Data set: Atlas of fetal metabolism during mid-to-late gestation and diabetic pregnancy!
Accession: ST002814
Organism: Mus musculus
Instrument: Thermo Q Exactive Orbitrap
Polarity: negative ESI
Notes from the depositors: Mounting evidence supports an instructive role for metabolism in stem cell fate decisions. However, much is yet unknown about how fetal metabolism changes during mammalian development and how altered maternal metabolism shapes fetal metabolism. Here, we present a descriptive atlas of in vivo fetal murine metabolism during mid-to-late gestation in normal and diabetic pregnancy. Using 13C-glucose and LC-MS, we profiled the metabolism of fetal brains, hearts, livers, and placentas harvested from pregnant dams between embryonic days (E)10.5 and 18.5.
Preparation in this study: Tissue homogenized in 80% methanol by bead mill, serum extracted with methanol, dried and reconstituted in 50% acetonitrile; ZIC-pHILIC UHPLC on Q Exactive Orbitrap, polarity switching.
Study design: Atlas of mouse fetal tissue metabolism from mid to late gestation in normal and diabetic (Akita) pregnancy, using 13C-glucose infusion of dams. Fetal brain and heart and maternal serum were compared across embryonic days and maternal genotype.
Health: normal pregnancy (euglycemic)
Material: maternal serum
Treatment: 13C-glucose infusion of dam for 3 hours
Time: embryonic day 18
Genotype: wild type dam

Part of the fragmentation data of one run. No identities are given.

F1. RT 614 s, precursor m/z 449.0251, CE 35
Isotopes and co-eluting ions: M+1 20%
96.958 56
167.081 86
173.985 100
175.023 18
211.071 18
231.043 23
275.033 57
289.048 14
333.039 18
351.054 24

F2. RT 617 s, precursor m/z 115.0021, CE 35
51.927 4
59.012 6
62.892 5
68.994 10
71.012 100
71.049 15
115.002 10

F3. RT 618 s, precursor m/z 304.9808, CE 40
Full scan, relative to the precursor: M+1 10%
75.007 26
87.007 12
88.039 9
96.959 100
98.954 26
118.997 9
143.045 9
143.081 29
145.097 46
165.039 19

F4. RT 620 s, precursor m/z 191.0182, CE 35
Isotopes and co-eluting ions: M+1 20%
57.033 3
85.028 30
87.007 50
88.011 4
111.007 100
111.035 2
112.011 13
129.018 10
130.997 2
191.019 8

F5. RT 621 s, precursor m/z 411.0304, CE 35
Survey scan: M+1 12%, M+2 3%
88.039 44
96.959 66
157.097 34
159.112 100
201.086 32
225.085 26
247.094 21
273.072 56
291.082 79
313.054 26

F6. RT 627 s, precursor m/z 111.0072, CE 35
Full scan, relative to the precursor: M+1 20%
67.100 7
68.994 100
70.921 8
85.028 14

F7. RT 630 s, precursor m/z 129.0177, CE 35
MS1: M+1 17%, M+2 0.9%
58.992 20
68.994 20
85.028 100
86.031 9
129.017 7

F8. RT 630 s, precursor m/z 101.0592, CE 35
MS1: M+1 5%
56.994 78
60.992 43
71.012 2
73.028 4
84.118 2
88.039 2
99.041 4
101.059 100

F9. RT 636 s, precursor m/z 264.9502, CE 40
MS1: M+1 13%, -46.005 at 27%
78.957 90
96.958 23
110.122 8
122.984 13
136.963 18
148.963 9
158.924 20
166.974 100
176.935 10
249.097 8

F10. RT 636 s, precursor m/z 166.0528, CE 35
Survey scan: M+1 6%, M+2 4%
68.994 21
78.958 1
79.956 34
80.964 4
122.031 2
166.053 100

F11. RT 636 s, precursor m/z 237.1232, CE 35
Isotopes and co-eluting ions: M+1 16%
51.924 2
62.886 2
156.925 10
156.936 3
166.053 11
193.133 16
237.123 100

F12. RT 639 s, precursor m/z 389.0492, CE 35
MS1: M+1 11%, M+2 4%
96.958 100
159.112 2
291.082 2
